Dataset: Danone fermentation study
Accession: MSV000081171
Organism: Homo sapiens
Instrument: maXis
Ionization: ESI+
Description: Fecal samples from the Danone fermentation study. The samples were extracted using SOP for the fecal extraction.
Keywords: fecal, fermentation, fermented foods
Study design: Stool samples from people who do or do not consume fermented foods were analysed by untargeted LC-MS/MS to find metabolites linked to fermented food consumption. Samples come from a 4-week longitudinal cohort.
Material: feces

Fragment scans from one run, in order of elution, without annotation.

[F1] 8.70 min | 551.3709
m_z = [117.0842,124.0391,163.1071,191.1949,244.1612,286.9829,298.3429,299.3445,311.1948,313.2050,389.2641,497.3141,531.6259,536.1902,548.4337,548.4949,549.4100,551.3683]
height = [3,3,4,3,3,3,6,3,3,4,3,3,4,3,3,4,5,100]

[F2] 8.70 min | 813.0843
m_z = [117.0911,175.1331,215.1422,233.1763,302.2083,371.2429,447.2967,496.3332,497.3198,621.4182,679.4594,795.5412,809.0288,809.4556,809.5311,810.5846,811.5086,813.0885]
height = [43,30,24,18,20,29,35,26,28,25,22,28,24,20,22,18,22,100]

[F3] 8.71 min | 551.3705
m_z = [131.0838,142.9337,158.9648,175.1389,176.1419,186.1211,188.9314,215.1416,226.9559,273.1898,338.1142,496.8501,511.2757,532.0076,543.3682,549.3913,549.5399,551.3692]
height = [2,2,2,2,2,2,2,2,2,2,2,2,3,3,2,2,2,100]

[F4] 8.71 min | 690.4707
m_z = [157.1239,158.9652,206.1384,216.9197,218.9172,226.9479,228.8165,365.1346,420.8844,488.7737,508.5096,670.9894,686.8060,687.4442,687.9844,688.4503,688.4982,690.4713]
height = [4,5,3,4,2,5,2,2,4,3,2,2,3,2,3,3,5,100]

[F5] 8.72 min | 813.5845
m_z = [81.0323,99.0805,117.0920,186.1237,197.1174,233.1765,273.1869,331.2128,389.2477,438.2826,445.2710,447.2904,505.3303,563.3796,621.4190,679.4608,737.5081,813.5831]
height = [11,11,22,14,16,14,14,19,11,13,11,17,20,12,15,25,13,100]

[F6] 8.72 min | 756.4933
m_z = [87.0451,200.1211,203.1265,258.1683,337.1054,591.3756,710.9826,733.4839,733.9958,734.5134,752.4995,753.5800,754.0145,754.1816,754.5169,754.5959,754.8578,756.4944]
height = [5,1,1,1,9,1,1,3,2,1,1,1,9,2,14,1,1,100]

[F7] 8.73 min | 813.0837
m_z = [99.0826,117.0911,175.1306,215.1426,313.2015,387.2341,389.2517,447.2887,505.3363,506.3325,563.3752,621.4189,679.4624,737.5048,795.5433,805.0747,809.5421,813.0834]
height = [11,27,13,16,11,11,21,16,21,13,32,11,24,13,23,11,12,100]

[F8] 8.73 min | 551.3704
m_z = [117.0933,142.9400,184.8895,213.1128,233.0736,298.3446,389.2513,429.2823,447.2955,495.3411,496.8444,505.3390,516.3354,526.6930,537.0881,541.4324,549.4099,551.3718]
height = [1,1,2,2,1,3,2,1,1,1,2,3,2,1,1,2,3,100]

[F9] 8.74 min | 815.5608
m_z = [117.0900,175.1315,215.1438,273.1867,389.2538,447.2909,505.3348,563.3771,621.4177,679.4591,737.4993,795.5402,804.5707,805.0710,812.5699,813.0848,813.5838,815.5610]
height = [1,1,1,1,1,1,1,1,1,1,1,1,1,1,1,5,4,100]

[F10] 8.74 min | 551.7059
m_z = [117.0867,226.9501,244.1814,248.1674,298.3444,485.3520,503.3127,505.3229,519.1860,530.3666,548.4011,551.7066]
height = [2,1,1,1,3,1,1,1,1,1,2,100]

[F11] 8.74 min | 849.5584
m_z = [563.3823,777.5162,814.5467,815.0451,815.4938,815.5638,816.0599,816.5571,817.0657,817.5629,822.9001,823.2445,823.5696,846.6343,847.0651,847.5471,847.5927,849.5569]
height = [3,3,9,10,8,100,85,34,22,8,4,5,4,3,3,5,4,6]

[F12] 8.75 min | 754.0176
m_z = [87.0446,184.8865,203.1256,226.9578,313.2068,337.1062,371.2412,451.2865,652.9528,704.9730,710.9906,733.4952,733.9863,734.4871,750.5681,750.8220,751.5054,754.0131]
height = [82,26,20,23,29,86,19,19,20,25,19,57,90,23,20,25,59,100]

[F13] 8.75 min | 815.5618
m_z = [175.1324,273.1869,389.2529,447.2926,505.3294,563.3768,621.4146,679.4551,737.5019,812.5787,813.0856,813.5851,815.5621]
height = [1,1,1,1,1,1,1,1,1,1,5,4,100]

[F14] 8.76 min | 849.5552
m_z = [218.9226,226.9526,814.5585,815.0465,815.5638,815.9843,816.0623,816.5624,817.0629,817.5562,818.0895,822.9135,823.5761,845.6061,846.0388,846.0859,846.5734,847.6014]
height = [2,7,8,6,100,4,82,35,19,3,3,3,2,2,3,2,4,3]

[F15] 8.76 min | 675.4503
m_z = [158.9616,185.8921,226.9533,312.1870,337.1043,338.1018,365.1387,366.1366,625.4396,635.4907,652.4441,652.9616,672.5127,672.9719,673.4474,673.5056,673.9469,675.4513]
height = [10,4,12,4,25,6,52,7,4,5,7,9,5,11,12,7,6,100]

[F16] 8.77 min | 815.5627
m_z = [117.0909,215.1471,273.1872,389.2562,447.2974,505.3370,563.3785,679.4586,737.5048,812.0826,812.5775,813.0851,813.5897,815.5638]
height = [1,1,1,1,1,1,1,1,1,1,1,5,4,100]

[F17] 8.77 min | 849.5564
m_z = [216.9273,226.9489,814.5541,815.0487,815.4713,815.5616,816.0684,816.5653,817.0655,817.5803,822.9056,823.2319,823.5698,845.5742,846.5593,846.6182,847.5964,849.5627]
height = [3,5,11,8,3,88,100,42,21,5,3,2,3,3,4,4,4,6]

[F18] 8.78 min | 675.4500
m_z = [157.1235,184.8920,226.9485,294.9240,337.1041,365.1389,366.1405,411.2747,419.2454,544.3641,586.5306,652.4418,672.4411,672.9705,673.0134,673.4611,673.5012,675.4483]
height = [5,4,3,3,31,50,6,3,3,4,3,8,4,7,4,8,7,100]

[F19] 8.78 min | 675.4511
m_z = [81.0321,100.0860,177.1205,215.1673,226.9508,313.1901,337.1037,365.1371,366.1400,369.8957,540.8867,611.3101,631.4120,672.1061,672.4657,672.9684,673.4696,675.4500]
height = [3,3,2,2,4,2,16,45,8,2,2,2,4,5,2,19,12,100]

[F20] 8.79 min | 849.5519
m_z = [226.9464,505.4041,814.5619,815.0146,815.0757,815.4327,815.5606,815.9564,816.0637,816.5644,817.0720,817.5646,822.5780,822.9064,823.2303,845.5879,846.5849,847.5692]
height = [4,4,16,4,9,3,100,5,97,50,25,6,3,4,5,8,4,3]

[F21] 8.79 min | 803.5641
m_z = [115.0766,117.0908,175.1338,186.1257,215.1458,244.1663,273.1841,302.2102,331.2263,360.2514,563.3742,621.4210,737.5060,800.0422,800.5403,801.0397,801.5441,802.0385]
height = [16,20,14,21,26,25,24,17,12,11,15,12,12,12,100,83,41,24]

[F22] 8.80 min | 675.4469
m_z = [135.0016,177.0558,216.9243,235.1565,336.9132,337.1024,338.1075,365.1374,366.1403,404.9159,640.8953,643.4399,652.4415,672.4384,672.5068,672.9725,673.4623,675.4539]
height = [3,2,4,3,3,23,4,30,5,2,2,3,5,3,3,9,8,100]

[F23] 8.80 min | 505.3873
m_z = [81.0709,184.8731,184.8951,185.0788,200.8612,226.9474,252.8874,278.2230,320.8610,388.8479,399.2359,414.7813,434.3328,457.2842,502.3412,503.2861,503.3503,505.3841]
height = [6,6,6,6,6,9,11,7,8,11,8,6,6,11,7,66,10,100]

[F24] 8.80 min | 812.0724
m_z = [157.1252,215.1416,233.1735,273.1837,313.1974,389.2514,447.2908,505.3379,563.3831,564.3882,603.4029,621.4186,622.4265,679.4579,737.4968,795.5441,804.5691,808.5261]
height = [34,30,45,49,32,54,53,66,47,32,31,100,29,48,55,45,33,37]

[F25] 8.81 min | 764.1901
m_z = [101.0730,158.9627,216.9264,226.9509,337.0989,338.1053,693.5728,728.4603,744.8441,745.1844,745.5167,746.1915,748.5118,761.5131,761.5836,762.1962,762.5343,764.1931]
height = [9,10,13,12,30,14,8,8,47,49,23,16,8,16,12,18,22,100]

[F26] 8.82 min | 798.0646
m_z = [101.0939,115.0782,158.9658,226.9509,337.1053,737.5102,744.8447,745.1830,745.5107,748.5211,777.5386,778.0525,778.5501,794.0440,794.5302,795.5565,796.5574,798.0713]
height = [24,22,24,47,22,21,25,35,22,32,75,39,37,37,100,70,40,79]

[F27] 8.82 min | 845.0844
m_z = [226.9503,365.1363,756.9993,814.5466,815.0529,815.5652,816.0694,816.5750,817.5660,822.5739,822.9058,841.2415,841.5778,841.9086,842.2576,842.5825,843.5726,845.0849]
height = [17,31,7,15,13,73,43,21,8,22,17,18,42,18,32,15,17,100]

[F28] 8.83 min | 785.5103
m_z = [87.0432,184.8909,203.1319,226.9536,337.1081,365.1355,762.5156,763.0181,763.8708,764.1993,764.5266,764.8588,765.2011,782.8559,783.0328,783.5438,783.5974,785.5176]
height = [6,4,4,7,6,10,5,4,5,4,7,4,4,4,9,14,8,100]

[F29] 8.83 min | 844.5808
m_z = [158.9663,365.1342,815.5583,816.0632,816.5703,822.2333,822.5612,822.9110,823.2364,840.9069,841.2318,841.5824,841.9189,842.1018,842.2579,842.5754,842.9042,844.5816]
height = [5,11,19,10,10,7,9,10,10,7,8,18,11,8,15,17,5,100]

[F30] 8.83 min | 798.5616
m_z = [87.0453,117.0911,157.1242,226.9524,320.8620,365.1370,679.4571,744.8347,745.1886,745.5046,777.5385,778.0434,778.5424,794.4987,795.0449,795.5428,797.0479,798.5605]
height = [34,39,34,45,30,40,26,29,33,29,100,65,37,40,29,74,32,65]

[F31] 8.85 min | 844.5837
m_z = [226.9455,365.1412,814.5515,815.5625,816.0604,816.5618,822.2395,822.5772,822.9006,822.9379,823.2396,841.2410,841.5806,841.9158,842.1119,842.2511,842.6024,844.5838]
height = [3,4,3,9,3,3,4,5,3,3,4,5,8,7,6,5,9,100]

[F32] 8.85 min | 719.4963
m_z = [158.9637,175.1380,216.9257,226.9514,252.8762,264.2759,308.2932,366.1437,487.3147,576.5397,676.1731,698.5527,699.5630,716.5048,717.0150,717.4922,717.5984,719.4923]
height = [5,4,5,5,7,7,4,5,4,4,4,7,5,6,5,15,6,100]

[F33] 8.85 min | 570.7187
m_z = [135.0986,193.0045,273.1944,275.1048,301.0843,302.1978,338.9947,383.2262,438.2982,451.3864,467.3068,551.0204,551.5685,551.6981,552.0545,567.4316,567.8760,570.7178]
height = [4,3,3,4,3,3,3,3,3,3,3,3,3,4,3,4,4,100]

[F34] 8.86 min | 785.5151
m_z = [87.0446,157.1215,200.1223,203.1261,229.1510,430.9234,744.8318,762.5049,763.0104,763.5146,764.1866,764.5318,764.8665,765.1992,783.0377,783.5381,783.8677,785.5160]
height = [5,1,1,1,1,1,1,6,3,5,3,2,2,1,11,12,1,100]

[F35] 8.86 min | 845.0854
m_z = [175.1337,814.5489,815.5620,816.0729,822.2346,822.5804,822.9064,823.2344,840.9012,841.2227,841.2689,841.5795,841.9174,842.1067,842.2490,842.5893,843.1064,845.0865]
height = [1,2,2,2,3,2,4,2,2,2,1,5,9,4,4,7,2,100]

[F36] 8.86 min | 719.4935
m_z = [115.0761,158.9696,184.8907,200.1215,206.1470,222.1178,226.9539,291.8526,308.7239,312.7079,337.1071,505.3310,648.4296,716.2241,716.4701,716.9953,717.4959,719.4933]
height = [4,5,5,3,3,3,5,3,3,4,5,3,3,3,3,4,8,100]

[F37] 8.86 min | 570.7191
m_z = [99.0821,213.1117,226.9531,227.9581,245.1499,273.1778,302.2084,337.1045,351.7221,358.9544,362.9278,447.2969,459.8876,502.4463,553.4297,565.5989,567.4733,570.7202]
height = [3,3,10,4,3,3,3,10,3,4,3,3,3,3,3,3,3,100]

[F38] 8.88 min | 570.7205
m_z = [81.0317,117.0920,155.0682,158.9599,177.1084,226.9522,228.9530,233.1709,244.1660,273.1899,338.1074,447.3015,504.7727,546.1736,567.5969,568.1398,568.5628,570.7193]
height = [1,2,2,1,1,2,2,2,2,4,2,2,1,1,2,2,2,100]

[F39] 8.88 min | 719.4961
m_z = [101.0715,157.1234,216.9294,226.9550,233.1727,313.2910,337.0848,337.1092,344.8126,498.9008,581.9227,582.0197,647.5036,699.5642,716.4550,717.0114,717.5093,719.4929]
height = [2,3,2,9,2,3,3,3,2,3,3,3,2,3,4,2,7,100]

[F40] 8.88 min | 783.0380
m_z = [87.0438,184.8887,200.1225,226.9506,733.4850,733.9933,739.5155,762.5139,763.0120,763.5172,764.0287,779.4583,779.5394,780.0156,780.4958,780.5729,781.5334,783.0398]
height = [39,19,22,20,14,17,14,75,52,29,21,18,24,26,14,22,14,100]

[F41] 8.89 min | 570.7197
m_z = [90.9765,99.0821,117.0915,159.1512,175.1333,186.1229,213.1084,362.9225,363.9241,389.2692,505.3322,552.7408,562.6636,564.3795,568.3648,568.4114,568.4915,570.7203]
height = [1,1,1,1,1,2,1,1,1,1,1,1,1,1,1,1,1,100]

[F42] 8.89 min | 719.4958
m_z = [157.1235,184.8915,226.9534,289.1831,293.6967,308.2924,318.8911,337.1067,371.2466,417.2574,422.8802,447.9177,698.4232,716.4747,717.0128,717.4774,717.5470,719.4976]
height = [5,4,4,3,3,2,3,2,2,3,4,3,4,4,3,4,3,100]

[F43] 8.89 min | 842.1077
m_z = [175.1350,226.9505,302.2090,313.2070,331.2250,362.9265,447.2979,505.3372,621.4161,622.4263,679.4617,737.5115,795.5449,822.2365,822.9118,839.5773,840.2615,842.1097]
height = [21,36,39,18,19,20,25,24,30,18,32,20,40,38,35,29,19,100]

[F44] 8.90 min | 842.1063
m_z = [117.0891,175.1352,186.1235,226.9499,447.2921,503.3215,505.3315,563.3831,621.4229,679.4528,737.5002,795.5498,822.5746,822.9056,834.0933,834.5861,839.5787,842.1093]
height = [16,12,11,9,16,10,9,10,19,9,18,15,13,9,10,10,13,100]

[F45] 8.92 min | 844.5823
m_z = [117.0910,175.1367,447.2953,505.3374,563.3772,621.4197,679.4644,737.5038,795.5489,822.5735,822.9130,833.5987,841.5840,841.9111,842.1053,842.2513,842.6074,844.5830]
height = [1,1,1,1,1,1,1,1,1,1,1,1,2,1,4,1,5,100]

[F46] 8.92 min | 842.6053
m_z = [117.0912,175.1318,389.2465,447.2955,505.3355,563.3741,621.4150,622.4197,679.4579,680.4669,737.5035,795.5502,822.5671,833.5772,834.0932,839.5688,840.8911,842.6041]
height = [25,12,15,12,38,21,28,12,16,15,17,14,16,13,13,13,17,100]

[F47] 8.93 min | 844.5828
m_z = [117.0916,389.2549,447.2925,505.3343,563.3723,621.4167,679.4577,841.2361,841.5833,841.9142,842.1052,842.2593,842.6054,844.5829]
height = [1,1,1,1,1,1,1,1,1,1,5,1,4,100]

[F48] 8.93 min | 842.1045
m_z = [117.0920,157.1211,175.1341,244.1670,387.2382,389.2497,447.2921,505.3326,561.3594,563.3768,621.4139,622.4203,677.4388,679.4592,737.5021,795.5468,833.6071,842.1044]
height = [31,12,18,20,12,38,37,24,12,47,33,12,16,34,28,21,16,100]

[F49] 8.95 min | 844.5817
m_z = [389.2501,447.2941,505.3376,563.3786,679.4628,737.5023,795.5381,841.0960,841.5853,841.9135,842.1038,842.2575,842.6044,844.5834]
height = [1,1,1,1,1,1,1,1,1,1,4,1,4,100]

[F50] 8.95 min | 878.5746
m_z = [200.9539,226.9508,561.4171,608.8972,823.2401,843.5000,843.5742,844.0706,844.5816,844.6816,844.9674,845.0843,845.4744,845.5833,846.0903,846.5892,874.5397,874.6058]
height = [3,8,2,2,3,3,15,11,100,2,3,97,3,50,20,9,2,3]

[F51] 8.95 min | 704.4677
m_z = [216.9198,226.9473,247.8403,253.1379,337.0979,365.1362,366.1366,404.9193,430.9102,501.3264,669.4427,681.4583,682.4716,701.4537,701.4941,701.9865,702.4937,704.4732]
height = [4,9,4,5,4,18,5,4,7,4,4,8,7,5,9,9,9,100]

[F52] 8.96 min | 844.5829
m_z = [117.0919,186.1248,273.1866,389.2547,447.2939,505.3358,563.3736,621.4183,679.4584,737.4987,795.5510,841.0961,841.5923,841.9149,842.1074,842.2502,842.6060,844.5831]
height = [1,1,1,1,1,1,1,1,1,1,1,1,1,1,5,1,5,100]

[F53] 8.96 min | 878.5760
m_z = [158.9659,822.5789,843.5126,843.5733,844.0759,844.5858,845.0862,845.5831,846.0914,846.5942,875.6099]
height = [2,3,3,15,7,100,81,41,18,6,4]

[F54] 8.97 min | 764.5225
m_z = [131.1084,158.9679,184.8874,226.9511,337.1064,420.8788,467.3146,708.4505,735.5253,744.8403,745.1838,745.5139,761.5385,761.8629,762.1859,762.5320,762.8635,764.5280]
height = [2,3,3,8,2,3,4,3,3,6,8,4,2,5,4,12,6,100]

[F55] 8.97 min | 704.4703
m_z = [158.9658,184.8896,226.9503,295.1922,337.1076,365.1363,366.1411,430.8649,430.9124,469.3251,634.8762,669.4281,681.4576,693.1351,701.4963,702.0017,702.5012,704.4715]
height = [6,3,18,3,6,22,6,3,4,3,5,3,3,4,9,7,9,100]

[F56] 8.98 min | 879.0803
m_z = [226.9454,561.4166,562.4208,822.5695,836.5804,843.5708,844.0719,844.4964,844.5839,845.0845,845.5877,846.0046,846.0827,846.5745,847.0977,875.1130,879.0742]
height = [3,6,3,3,3,10,10,4,100,80,40,2,20,4,2,4,5]

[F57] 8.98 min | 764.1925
m_z = [99.0797,101.0703,101.0959,175.1354,226.9512,337.1051,362.9455,438.2876,438.8010,445.2832,679.4589,737.5050,744.8484,745.1711,761.5314,762.1888,762.5343,764.1946]
height = [3,4,3,3,4,3,3,3,3,4,3,4,3,4,3,4,12,100]

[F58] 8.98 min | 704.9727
m_z = [107.9648,115.0744,158.9596,184.8914,226.9536,346.7944,346.8868,362.9264,365.1355,366.1393,404.9237,430.9074,700.5693,701.4673,701.9871,702.4987,703.4709,704.9789]
height = [10,9,14,9,63,9,8,16,66,9,9,16,9,11,17,25,11,100]

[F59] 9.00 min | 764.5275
m_z = [101.0732,117.0906,175.1338,226.9475,337.1162,345.2338,389.2499,447.2918,583.3893,612.4166,745.1727,745.5125,745.8450,761.5513,762.1817,762.5378,762.8631,764.5263]
height = [3,2,2,4,2,3,3,3,3,2,4,5,2,3,4,3,4,100]

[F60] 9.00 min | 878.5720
m_z = [226.9518,561.4080,562.4219,563.4288,843.5215,843.5738,844.0809,844.5112,844.5804,844.9474,844.9840,845.0861,845.5891,846.0856,846.5823,874.1159,874.6054,875.2673]
height = [5,14,6,5,3,9,14,11,100,4,5,90,51,22,6,8,10,3]

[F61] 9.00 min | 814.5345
m_z = [87.0441,101.0976,117.0906,200.1216,226.9520,229.1458,287.1870,438.2923,448.2903,762.5076,791.5392,792.0414,792.5299,810.5462,812.0602,812.5594,812.6107,814.5350]
height = [6,1,2,2,2,1,2,1,1,2,8,4,2,1,11,10,3,100]

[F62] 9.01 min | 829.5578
m_z = [87.0456,99.0818,117.0914,175.1333,226.9489,244.1656,447.2895,621.4123,679.4617,737.5008,764.5585,777.5389,795.5444,806.5500,807.0628,827.0649,827.5793,829.5593]
height = [3,3,3,3,3,3,3,3,3,3,3,3,4,11,8,3,8,100]

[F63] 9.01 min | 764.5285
m_z = [99.0801,101.0727,184.8905,216.9191,226.9527,305.8730,371.2432,389.2447,503.3135,554.3719,603.4051,621.4125,679.4534,745.5222,762.5181,762.5734,762.8729,764.5281]
height = [2,2,2,2,4,3,2,2,2,2,2,2,2,2,5,3,5,100]

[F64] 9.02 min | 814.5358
m_z = [87.0457,101.0983,145.0871,203.1296,226.9542,229.1381,258.1641,287.1800,365.1337,525.3544,791.5352,792.0455,792.5417,793.0456,812.0591,812.5007,812.5651,814.5357]
height = [4,1,1,1,2,1,1,1,1,1,5,4,2,1,14,1,11,100]

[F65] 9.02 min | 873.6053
m_z = [159.9681,226.9523,533.2559,534.2527,535.2500,592.2578,593.2227,593.2753,594.2902,595.2881,843.5740,844.5852,845.0874,845.5825,871.0421,871.1348,871.5762,873.6038]
height = [3,15,17,9,4,7,6,24,13,4,11,38,32,20,3,7,30,100]

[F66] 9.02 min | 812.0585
m_z = [81.0314,87.0429,226.9500,365.1402,371.2404,740.5646,762.5258,763.5146,764.2008,764.5343,764.8602,791.5406,792.0363,792.5306,793.5346,807.5267,808.5447,812.0617]
height = [15,50,16,16,14,22,18,20,23,23,13,98,67,28,18,13,25,100]

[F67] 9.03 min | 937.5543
m_z = [101.0755,117.0910,158.9678,226.9501,228.0849,251.1268,587.5515,634.8851,771.5368,779.4016,807.4191,874.6302,881.4964,932.9559,933.4850,935.5338,935.7754,937.5515]
height = [5,6,7,16,5,6,8,8,4,6,6,5,5,5,5,44,6,100]

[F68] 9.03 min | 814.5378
m_z = [81.0323,87.0461,139.0719,200.1234,203.1268,226.9520,287.1830,554.8860,762.5116,763.0208,763.5141,791.5356,792.0369,792.5394,793.0453,812.0627,812.5604,814.5385]
height = [1,2,1,1,1,3,1,1,2,1,1,5,5,2,1,11,10,100]

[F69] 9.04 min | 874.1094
m_z = [226.9528,459.2218,460.2245,533.2597,534.2631,592.2760,593.2779,594.2745,822.2326,844.5845,845.0886,845.5804,846.0872,871.1244,871.5823,872.1283,872.5845,874.1105]
height = [5,2,2,5,5,4,15,8,2,10,12,4,2,5,17,3,22,100]

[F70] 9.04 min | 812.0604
m_z = [87.0443,117.0923,197.1097,287.1776,305.8764,341.1996,740.5590,762.5203,763.0137,764.5402,791.5388,792.0334,792.5242,793.5356,808.2076,808.5623,809.6046,812.0553]
height = [37,10,13,10,14,10,23,10,11,24,73,47,28,11,10,20,16,100]

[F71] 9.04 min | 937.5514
m_z = [158.9680,184.8938,226.9524,253.8775,362.9297,430.9216,597.4221,677.2946,723.3754,779.4260,807.4108,808.4260,880.6071,881.4926,935.5314,935.6226,935.7221,937.5561]
height = [4,4,18,3,6,4,3,4,4,6,5,4,4,10,24,3,3,100]

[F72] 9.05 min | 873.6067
m_z = [175.1358,226.9506,445.2922,447.2944,534.2576,592.2710,593.2777,594.2817,822.5786,844.5818,845.0944,845.5895,869.5501,870.6072,871.1144,871.5784,871.6292,873.6054]
height = [2,2,1,1,1,2,6,2,1,2,2,2,2,1,4,11,10,100]

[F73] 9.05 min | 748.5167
m_z = [117.0933,157.1271,184.8873,226.9520,227.1232,233.1757,677.4783,744.5023,744.8525,745.1793,745.4349,745.5167,745.8496,746.0422,746.1770,746.4842,746.5322,748.5168]
height = [3,5,8,3,3,4,3,3,20,49,4,38,16,5,6,3,3,100]

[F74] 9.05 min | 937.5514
m_z = [158.9644,184.8905,226.9517,251.1287,320.8722,605.3059,695.2925,751.3303,751.3598,752.3687,807.4205,808.4343,825.4402,879.4935,881.4881,935.5291,935.7059,937.5533]
height = [4,3,9,6,3,3,4,3,4,4,11,3,5,3,9,23,3,100]
